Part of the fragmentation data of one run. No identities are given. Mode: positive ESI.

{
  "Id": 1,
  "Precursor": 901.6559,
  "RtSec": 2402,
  "mass_to_charge": [884.6618, 883.5739, 870.6818, 869.6326, 733.7072, 249.0520],
  "int": [39, 100, 16, 43, 3, 20]
}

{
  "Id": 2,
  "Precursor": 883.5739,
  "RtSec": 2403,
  "mass_to_charge": [603.4506, 586.4770, 585.3305, 530.3143, 529.2986, 449.4609, 357.3563, 319.3767, 249.1349, 231.1620],
  "int": [25, 10, 50, 12, 76, 9, 12, 9, 100, 14]
}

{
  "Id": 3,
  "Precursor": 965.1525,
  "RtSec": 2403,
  "mass_to_charge": [962.6861, 947.7910, 947.0469, 945.8138, 944.8479, 933.7300, 777.7604, 691.5296, 673.5958, 249.1089],
  "int": [38, 100, 21, 31, 13, 44, 32, 36, 14, 19]
}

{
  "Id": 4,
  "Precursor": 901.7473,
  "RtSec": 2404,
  "mass_to_charge": [884.6558, 883.6729, 870.7214, 869.6818, 249.0617],
  "int": [40, 100, 18, 46, 20]
}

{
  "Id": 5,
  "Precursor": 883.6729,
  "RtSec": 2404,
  "mass_to_charge": [603.3330, 586.5015, 585.5886, 571.4039, 530.3242, 529.3352, 449.4775, 435.3912, 249.0785, 231.0596],
  "int": [32, 9, 66, 6, 10, 83, 8, 7, 100, 18]
}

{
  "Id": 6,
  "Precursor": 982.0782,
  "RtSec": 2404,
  "mass_to_charge": [979.7849, 965.7628, 963.9136, 963.2923, 945.8716, 944.9729, 927.5967, 714.7635, 641.5381, 330.9400],
  "int": [100, 38, 22, 26, 36, 62, 49, 21, 17, 19]
}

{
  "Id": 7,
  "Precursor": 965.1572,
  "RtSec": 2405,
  "mass_to_charge": [962.7958, 947.7892, 946.7225, 945.8171, 933.8342, 777.6811, 691.5681, 673.5087, 311.0542, 249.2048],
  "int": [31, 100, 17, 26, 41, 16, 16, 10, 13, 21]
}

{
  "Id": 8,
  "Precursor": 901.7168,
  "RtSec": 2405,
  "mass_to_charge": [884.6929, 883.6448, 870.7175, 869.6110, 733.6193, 249.0453],
  "int": [41, 100, 19, 42, 3, 23]
}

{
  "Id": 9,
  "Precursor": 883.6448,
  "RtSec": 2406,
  "mass_to_charge": [604.5117, 603.3997, 586.4597, 585.5092, 530.4249, 529.2967, 435.4928, 338.4192, 249.1240, 231.1141],
  "int": [5, 22, 7, 66, 11, 73, 7, 10, 100, 20]
}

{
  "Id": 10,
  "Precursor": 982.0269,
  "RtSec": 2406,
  "mass_to_charge": [979.6606, 965.7206, 964.9752, 963.9663, 947.5691, 946.8191, 945.8606, 714.9270, 713.7737, 621.3505],
  "int": [78, 89, 63, 100, 27, 26, 62, 54, 38, 51]
}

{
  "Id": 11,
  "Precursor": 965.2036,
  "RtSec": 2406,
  "mass_to_charge": [962.6595, 947.7590, 946.8435, 945.7610, 933.7997, 778.6778, 777.7278, 691.5950, 673.3389, 249.1671],
  "int": [26, 100, 22, 17, 35, 11, 15, 33, 15, 14]
}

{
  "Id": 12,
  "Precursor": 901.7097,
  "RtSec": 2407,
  "mass_to_charge": [884.7258, 883.5679, 870.7349, 869.6414, 733.6427, 249.0025],
  "int": [48, 100, 18, 45, 3, 23]
}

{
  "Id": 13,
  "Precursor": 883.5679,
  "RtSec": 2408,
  "mass_to_charge": [603.4398, 585.4485, 530.4225, 529.3818, 449.3724, 357.3141, 337.4056, 249.1281, 231.0319, 217.0666],
  "int": [23, 55, 18, 87, 12, 8, 40, 100, 23, 9]
}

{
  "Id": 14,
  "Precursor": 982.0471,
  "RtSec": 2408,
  "mass_to_charge": [979.6395, 965.7712, 964.6868, 963.6031, 945.7529, 945.0977, 714.8918, 713.8902, 689.0096, 621.4257],
  "int": [44, 51, 34, 60, 78, 38, 39, 33, 53, 100]
}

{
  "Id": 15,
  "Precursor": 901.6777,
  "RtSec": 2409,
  "mass_to_charge": [883.6756, 869.7044, 733.6961, 249.1026],
  "int": [100, 41, 4, 11]
}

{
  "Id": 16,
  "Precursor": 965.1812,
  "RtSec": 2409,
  "mass_to_charge": [963.5750, 962.4883, 947.8174, 946.8465, 945.6107, 933.7121, 777.8054, 691.4446, 673.6279, 249.1397],
  "int": [18, 23, 100, 28, 59, 54, 21, 54, 16, 22]
}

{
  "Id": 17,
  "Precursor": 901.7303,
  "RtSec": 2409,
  "mass_to_charge": [884.6570, 883.6280, 870.6719, 869.6476, 249.0542],
  "int": [39, 100, 16, 42, 21]
}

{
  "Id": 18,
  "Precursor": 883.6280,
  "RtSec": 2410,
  "mass_to_charge": [603.4948, 586.4738, 585.5191, 530.3378, 529.3499, 449.4337, 357.1097, 338.4075, 249.0139, 231.0682],
  "int": [25, 11, 51, 10, 84, 7, 7, 7, 100, 12]
}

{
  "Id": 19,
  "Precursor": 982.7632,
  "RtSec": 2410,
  "mass_to_charge": [980.6786, 965.6567, 963.6375, 951.5229, 945.4419, 714.8932, 711.4514, 709.5220, 691.6039, 331.0686],
  "int": [32, 58, 100, 61, 92, 62, 58, 51, 54, 100]
}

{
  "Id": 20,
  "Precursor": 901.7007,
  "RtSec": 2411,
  "mass_to_charge": [883.6811, 869.7656, 249.0651],
  "int": [100, 43, 18]
}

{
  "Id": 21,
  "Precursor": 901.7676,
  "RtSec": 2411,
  "mass_to_charge": [884.6866, 883.6303, 870.7399, 869.6751, 249.0291],
  "int": [43, 100, 20, 45, 21]
}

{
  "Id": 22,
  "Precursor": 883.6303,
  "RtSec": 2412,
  "mass_to_charge": [603.4526, 586.4127, 585.3749, 530.5038, 529.4013, 449.3257, 435.4841, 357.3896, 249.0278, 231.0327],
  "int": [21, 15, 74, 17, 91, 7, 9, 8, 100, 20]
}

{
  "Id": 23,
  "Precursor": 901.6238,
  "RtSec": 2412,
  "mass_to_charge": [883.6761, 869.6541, 733.8090, 249.0458],
  "int": [100, 44, 3, 18]
}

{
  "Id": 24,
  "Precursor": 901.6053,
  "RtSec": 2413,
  "mass_to_charge": [883.7137, 869.7348, 249.0817],
  "int": [100, 45, 16]
}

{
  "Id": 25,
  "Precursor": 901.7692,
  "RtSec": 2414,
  "mass_to_charge": [884.6663, 883.6631, 870.6733, 869.7731, 733.7036, 249.0028, 231.1153],
  "int": [39, 100, 15, 42, 3, 20, 3]
}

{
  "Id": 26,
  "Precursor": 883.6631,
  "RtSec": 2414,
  "mass_to_charge": [603.4752, 586.5914, 585.4515, 530.3755, 529.3118, 449.4634, 435.3979, 319.3947, 248.9993, 231.0597],
  "int": [21, 10, 59, 14, 76, 11, 6, 6, 100, 18]
}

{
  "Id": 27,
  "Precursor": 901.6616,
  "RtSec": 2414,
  "mass_to_charge": [883.6529, 869.7544, 733.6966, 249.0694],
  "int": [100, 42, 3, 17]
}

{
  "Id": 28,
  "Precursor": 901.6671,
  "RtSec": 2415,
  "mass_to_charge": [883.7922, 869.6164, 733.6649, 249.0752],
  "int": [100, 46, 5, 19]
}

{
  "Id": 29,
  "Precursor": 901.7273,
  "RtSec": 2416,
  "mass_to_charge": [884.6680, 883.6447, 870.7631, 869.6682, 733.6845, 249.0812],
  "int": [36, 100, 17, 43, 3, 19]
}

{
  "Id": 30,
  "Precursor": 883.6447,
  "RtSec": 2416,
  "mass_to_charge": [603.5226, 586.5707, 585.4886, 571.5995, 530.3426, 529.3071, 449.4968, 319.3453, 249.0436, 231.0383],
  "int": [19, 13, 55, 7, 20, 82, 10, 11, 100, 14]
}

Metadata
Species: Halococcoides cellulosivorans
MS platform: LTQ XL
Material: archaeal biomass lipid extract
Setting: hypersaline lake isolate
Study: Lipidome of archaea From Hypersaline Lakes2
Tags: amylolytic natronoarchaea, sulfur-respiring haloarchaea, hypersaline lakes, lipids, archaea
